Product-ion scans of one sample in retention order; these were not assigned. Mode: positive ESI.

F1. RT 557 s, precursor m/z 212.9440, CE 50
m/z 51.9991 100%; 204.0531 97%; 114.4056 95%; 85.6943 95%; 63.0727 94%; 51.7021 88%; 79.5965 87%.

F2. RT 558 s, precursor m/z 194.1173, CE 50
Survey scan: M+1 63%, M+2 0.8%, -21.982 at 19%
m/z 135.0440 100%; 194.1170 69%; 58.0651 37%; 107.0496 26%; 79.9333 7%.

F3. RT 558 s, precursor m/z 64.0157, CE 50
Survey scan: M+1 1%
m/z 61.3111 100%; 56.4641 92%; 57.4540 91%; 56.2261 90%; 62.0799 90%; 49.2446 90%; 61.4830 86%; 45.0997 86%; 47.1546 86%; 59.1479 86%; 49.8152 85%; 52.0055 85%; 42.0143 84%; 46.5140 84%; 43.9732 80%; 42.9927 79%.

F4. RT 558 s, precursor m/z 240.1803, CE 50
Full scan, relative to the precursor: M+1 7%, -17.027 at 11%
m/z 118.6250 100%; 79.4349 99%; 85.9591 93%; 100.1288 86%; 103.0183 84%.

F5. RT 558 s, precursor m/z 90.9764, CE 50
m/z 47.5684 100%; 85.1841 90%; 65.3999 83%.

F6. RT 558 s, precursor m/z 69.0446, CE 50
m/z 69.0447 100%; 52.5044 9%.

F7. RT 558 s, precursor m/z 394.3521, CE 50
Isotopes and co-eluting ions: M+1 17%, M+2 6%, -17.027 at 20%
m/z 323.2591 100%; 382.8280 53%; 50.9017 46%; 88.1181 43%.

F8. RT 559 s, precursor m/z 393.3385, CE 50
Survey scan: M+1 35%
m/z 322.2510 100%; 251.1691 29%; 352.3962 23%; 295.0928 23%; 243.1571 20%.

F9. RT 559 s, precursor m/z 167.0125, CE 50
m/z 84.9600 100%; 95.1013 71%; 64.9484 69%.

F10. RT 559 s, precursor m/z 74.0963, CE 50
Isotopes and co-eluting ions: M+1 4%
m/z 74.0964 100%; 46.0651 11%.

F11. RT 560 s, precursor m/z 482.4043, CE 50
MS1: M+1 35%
m/z 218.7097 100%; 191.4709 98%; 148.2039 89%; 59.5745 88%; 57.4426 86%; 248.6547 80%.

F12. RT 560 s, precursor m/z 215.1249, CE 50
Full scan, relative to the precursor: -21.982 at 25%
m/z 215.1254 100%; 77.0590 48%; 79.2480 47%; 147.2617 45%; 204.8006 45%; 94.7612 42%.

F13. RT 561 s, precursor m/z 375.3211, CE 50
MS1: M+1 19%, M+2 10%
m/z 301.0834 100%; 66.2276 98%; 66.2602 96%; 215.2722 92%.

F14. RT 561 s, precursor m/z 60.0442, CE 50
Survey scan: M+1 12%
m/z 60.0443 100%; 43.0178 37%; 42.0337 3%; 55.9923 1%.

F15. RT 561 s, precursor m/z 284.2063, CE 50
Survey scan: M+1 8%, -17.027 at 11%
m/z 67.3497 100%; 151.3833 92%; 155.1568 87%; 78.9854 83%; 161.4234 79%.

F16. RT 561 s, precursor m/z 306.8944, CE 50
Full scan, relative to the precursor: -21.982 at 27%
m/z 161.7379 100%; 83.0643 92%; 146.9306 92%; 59.1409 84%; 103.3640 82%; 94.3673 79%; 59.1563 78%.

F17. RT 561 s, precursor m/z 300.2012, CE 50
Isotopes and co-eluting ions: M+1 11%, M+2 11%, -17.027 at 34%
m/z 52.9907 100%; 67.3581 90%; 88.3268 88%; 168.4721 85%; 53.8165 84%; 79.7222 81%.

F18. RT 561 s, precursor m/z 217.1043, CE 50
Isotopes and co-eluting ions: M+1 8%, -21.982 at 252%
m/z 217.1050 100%; 176.3777 37%; 72.5283 28%; 61.1837 28%.

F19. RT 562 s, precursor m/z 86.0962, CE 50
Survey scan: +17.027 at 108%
m/z 86.0966 100%; 54.4779 35%.

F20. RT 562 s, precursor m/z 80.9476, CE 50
m/z 67.4446 100%; 41.1081 94%.

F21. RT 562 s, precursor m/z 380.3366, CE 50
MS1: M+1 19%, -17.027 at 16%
m/z 218.2445 100%; 75.2686 97%; 55.1237 96%; 290.7889 90%; 78.7185 87%; 124.4821 85%; 154.4518 85%; 229.1418 82%; 240.5781 80%.

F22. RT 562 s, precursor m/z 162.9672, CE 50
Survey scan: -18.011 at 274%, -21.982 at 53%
m/z 108.1856 100%; 58.5428 84%; 156.2320 83%.

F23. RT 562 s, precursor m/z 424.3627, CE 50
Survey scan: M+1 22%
m/z 82.1625 100%; 75.1196 83%; 93.8657 81%; 83.6555 81%; 63.2924 81%; 153.4976 80%; 89.0598 77%; 415.6241 73%.

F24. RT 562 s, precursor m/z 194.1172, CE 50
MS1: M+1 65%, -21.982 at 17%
m/z 135.0439 100%; 194.1176 62%; 58.0652 28%; 107.0490 21%.

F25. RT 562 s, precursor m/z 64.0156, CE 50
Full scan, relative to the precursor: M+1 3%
m/z 40.8075 100%.

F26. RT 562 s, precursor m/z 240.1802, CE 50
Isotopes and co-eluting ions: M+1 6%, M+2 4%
m/z 166.7563 100%; 50.3602 90%; 72.9725 88%; 55.7720 88%; 53.4347 80%.

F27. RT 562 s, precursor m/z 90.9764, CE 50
m/z 52.6980 100%; 47.7674 97%.

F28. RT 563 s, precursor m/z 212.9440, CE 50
m/z 53.0423 100%; 156.1660 99%; 70.8196 90%.

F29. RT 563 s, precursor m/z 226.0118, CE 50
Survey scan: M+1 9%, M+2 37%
m/z 96.1474 100%; 75.0037 84%; 69.7933 79%; 101.7428 76%.

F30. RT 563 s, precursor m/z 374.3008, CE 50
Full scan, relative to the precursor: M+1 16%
m/z 294.4800 100%; 306.1269 92%; 60.3691 86%; 56.7267 71%.

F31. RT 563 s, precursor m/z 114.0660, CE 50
m/z 114.0657 100%; 44.0494 95%; 72.0808 68%; 86.0600 22%.

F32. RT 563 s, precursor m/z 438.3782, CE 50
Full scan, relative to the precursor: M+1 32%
m/z 66.9194 100%; 72.7964 91%; 89.3665 87%; 55.7622 84%.

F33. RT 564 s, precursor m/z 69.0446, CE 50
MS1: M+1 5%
m/z 69.0447 100%; 65.6372 11%; 60.2348 10%; 64.4387 10%; 41.4321 10%; 46.3499 9%; 53.6686 9%; 40.5049 8%.

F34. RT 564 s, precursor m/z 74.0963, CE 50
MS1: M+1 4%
m/z 74.0964 100%; 46.0651 10%.

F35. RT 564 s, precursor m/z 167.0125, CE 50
m/z 84.9595 100%; 82.7118 60%; 59.4597 59%; 109.2843 58%; 148.6102 56%; 62.7987 53%; 152.6520 51%; 43.4014 45%.

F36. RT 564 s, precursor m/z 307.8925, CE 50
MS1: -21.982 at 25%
m/z 90.9766 100%; 143.8104 64%.

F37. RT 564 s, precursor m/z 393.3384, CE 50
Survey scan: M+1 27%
m/z 322.2528 100%; 81.8149 25%; 229.9076 24%; 138.9814 24%; 94.1816 23%; 223.5918 22%; 160.4376 22%; 67.1364 21%.

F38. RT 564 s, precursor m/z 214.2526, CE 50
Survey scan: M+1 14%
m/z 214.2527 100%; 94.7171 92%; 151.3649 85%; 112.6699 79%; 54.2702 77%; 83.8042 76%; 126.4795 73%; 143.1751 68%.

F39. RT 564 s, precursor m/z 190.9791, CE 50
m/z 75.1454 100%; 143.4442 99%; 59.5916 95%.

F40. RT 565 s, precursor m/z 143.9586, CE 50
m/z 72.0807 100%; 85.6405 17%; 59.9464 17%; 65.7601 15%; 128.2214 15%; 68.3931 15%.

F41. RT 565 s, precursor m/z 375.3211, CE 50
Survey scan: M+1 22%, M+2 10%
m/z 271.0580 100%; 179.0268 92%; 90.9775 89%; 360.7791 85%; 302.0910 83%.

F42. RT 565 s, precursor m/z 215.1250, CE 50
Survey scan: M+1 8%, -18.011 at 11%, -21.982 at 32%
m/z 94.1835 100%; 51.5330 81%; 103.3834 80%; 48.2858 77%; 54.5263 77%; 99.7103 76%; 177.2161 76%; 126.6315 76%.

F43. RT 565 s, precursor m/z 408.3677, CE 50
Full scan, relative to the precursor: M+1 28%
m/z 51.5627 100%; 154.9782 89%; 59.5854 81%; 133.7940 76%; 216.5818 73%.

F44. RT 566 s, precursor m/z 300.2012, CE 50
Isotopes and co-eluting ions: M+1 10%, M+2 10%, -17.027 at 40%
m/z 90.4400 100%; 69.3686 93%.

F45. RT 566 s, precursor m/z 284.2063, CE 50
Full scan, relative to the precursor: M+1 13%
m/z 94.0230 100%; 99.3721 96%; 123.1653 95%; 97.2240 93%; 138.6914 93%; 52.8821 88%; 94.1783 86%.

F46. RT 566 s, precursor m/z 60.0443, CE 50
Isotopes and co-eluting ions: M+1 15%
m/z 60.0443 100%; 43.0178 37%; 42.0338 2%.

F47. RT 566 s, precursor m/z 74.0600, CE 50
m/z 46.0651 100%; 74.0599 8%.

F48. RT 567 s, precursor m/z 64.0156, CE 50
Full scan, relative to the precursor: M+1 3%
m/z 54.2240 100%; 53.7143 95%.

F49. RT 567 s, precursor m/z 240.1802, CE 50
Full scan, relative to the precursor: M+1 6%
m/z 108.3744 100%; 62.6537 88%; 171.4620 84%.

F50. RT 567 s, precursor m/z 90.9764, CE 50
m/z 51.8242 100%; 51.3840 93%; 49.6246 92%; 76.7783 89%; 45.6455 87%; 69.4486 87%.

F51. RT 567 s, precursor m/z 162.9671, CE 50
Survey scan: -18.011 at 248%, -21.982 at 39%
m/z 153.9569 100%; 74.7754 95%; 133.4925 95%; 44.8078 93%; 41.7618 88%; 42.7448 86%; 42.2128 86%.

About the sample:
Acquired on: Thermo Orbitrap Exploris 240
This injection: run type: blank
Project: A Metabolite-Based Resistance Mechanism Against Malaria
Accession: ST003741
